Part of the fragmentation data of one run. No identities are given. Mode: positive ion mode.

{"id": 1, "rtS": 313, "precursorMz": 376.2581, "mz_values": [376.2576,358.2489,303.1890,302.1870,294.1878,293.1873,292.2011,275.1747,219.1165,218.1304,210.1324,209.1291,208.1446,125.0754], "intensity_values": [100,3,7,34,3,20,35,12,3,10,3,25,6,4]}

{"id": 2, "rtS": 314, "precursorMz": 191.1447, "mz_values": [189.1346,161.1002,149.0966,146.0739,145.0667,135.0851,133.0690,132.0614,131.0523,121.0702,119.0548,107.0542,105.0748,103.0584], "intensity_values": [4,19,8,24,6,5,12,9,8,25,6,100,14,5]}

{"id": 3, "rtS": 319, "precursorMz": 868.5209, "mz_values": [825.4426,740.3926,670.3561,669.3526,627.4315,626.4196,612.4103,457.2488,456.2464,442.2615,440.2487,381.2513,296.1992,256.1286], "intensity_values": [31,22,23,40,31,72,21,21,100,24,25,32,21,19]}

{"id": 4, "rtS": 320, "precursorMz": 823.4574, "mz_values": [456.2508,455.2502,454.2648,371.2009,370.1970,369.2172,349.1951,343.2039,342.2014,335.2186,284.1588,257.1125,147.0444,128.0739], "intensity_values": [17,44,5,23,100,13,9,6,13,6,8,79,6,10]}

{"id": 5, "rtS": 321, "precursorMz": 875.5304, "mz_values": [840.4718,839.4535,684.3728,683.3740,627.4310,626.4201,584.2919,509.3122,457.2456,456.2447,442.2645,438.2297,381.2472,296.1997], "intensity_values": [19,20,17,58,28,97,17,20,27,100,21,39,31,28]}

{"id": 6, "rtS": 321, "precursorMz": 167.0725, "mz_values": [167.0726,151.0771,150.0681,149.0623,139.0442,123.0488,122.0360,121.0331,111.0493,96.0600,95.0545], "intensity_values": [3,3,4,10,4,8,11,100,11,4,36]}

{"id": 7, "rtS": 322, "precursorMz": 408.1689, "mz_values": [316.1148,315.1094,297.1013,287.0793,277.0609,269.0696,260.0529,259.0487,217.0850,195.1023,167.0732,150.0669,149.0626,121.0326], "intensity_values": [6,42,9,18,4,4,4,38,9,6,10,9,100,25]}

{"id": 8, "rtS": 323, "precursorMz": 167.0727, "mz_values": [167.0728,152.0794,151.0785,149.0606,123.0835,123.0484,122.0342,121.0691,121.0325,111.0484,110.0399,105.0748,96.0568,95.0545], "intensity_values": [3,3,24,13,4,66,6,4,100,6,2,3,4,43]}

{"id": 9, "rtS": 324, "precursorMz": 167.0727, "mz_values": [151.0774,151.0576,149.0619,139.0397,134.0683,132.0538,125.0743,123.0474,122.0380,121.0343,112.0495,111.0496,105.0725,95.0551], "intensity_values": [24,4,16,6,3,3,3,67,6,100,4,12,3,29]}

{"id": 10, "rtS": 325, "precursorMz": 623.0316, "mz_values": [623.0325,558.0166,541.0087,540.0054,477.9887,475.9926,457.9827,455.9861,415.9728,413.9757,393.9690,351.9597,331.9532,289.9423], "intensity_values": [94,37,11,100,41,26,7,21,14,15,24,10,12,9]}

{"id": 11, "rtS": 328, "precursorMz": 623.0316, "mz_values": [623.0319,558.0172,541.0098,540.0049,477.9877,475.9921,457.9814,455.9847,415.9712,413.9747,393.9693,351.9600,331.9537,289.9428], "intensity_values": [95,34,13,100,39,23,7,21,15,13,25,8,12,6]}

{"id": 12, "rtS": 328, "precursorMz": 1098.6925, "mz_values": [1098.6947,1096.6859,1082.6511,998.6065,997.6022,971.6182,969.6079,629.3694,593.3281,567.3529,540.2953,384.1715,370.1904,267.1760], "intensity_values": [100,1,1,1,1,1,1,1,1,1,1,1,1,1]}

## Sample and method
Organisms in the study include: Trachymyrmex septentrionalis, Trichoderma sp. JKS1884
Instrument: maXis
Study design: Fungus gardens of the fungus-growing ant Trachymyrmex septentrionalis were treated with Trichoderma sp. JKS1884 or PBS control or left untreated (dry), with or without ants. Fungus garden and ant extracts were sampled at day 0, 2 and 4 to follow metabolite changes during colonization.
Material: fungus garden
Treatment: Trichoderma sp. JKS1884
Extract: dichloromethane:methanol 2:1
Time: day 4
Study: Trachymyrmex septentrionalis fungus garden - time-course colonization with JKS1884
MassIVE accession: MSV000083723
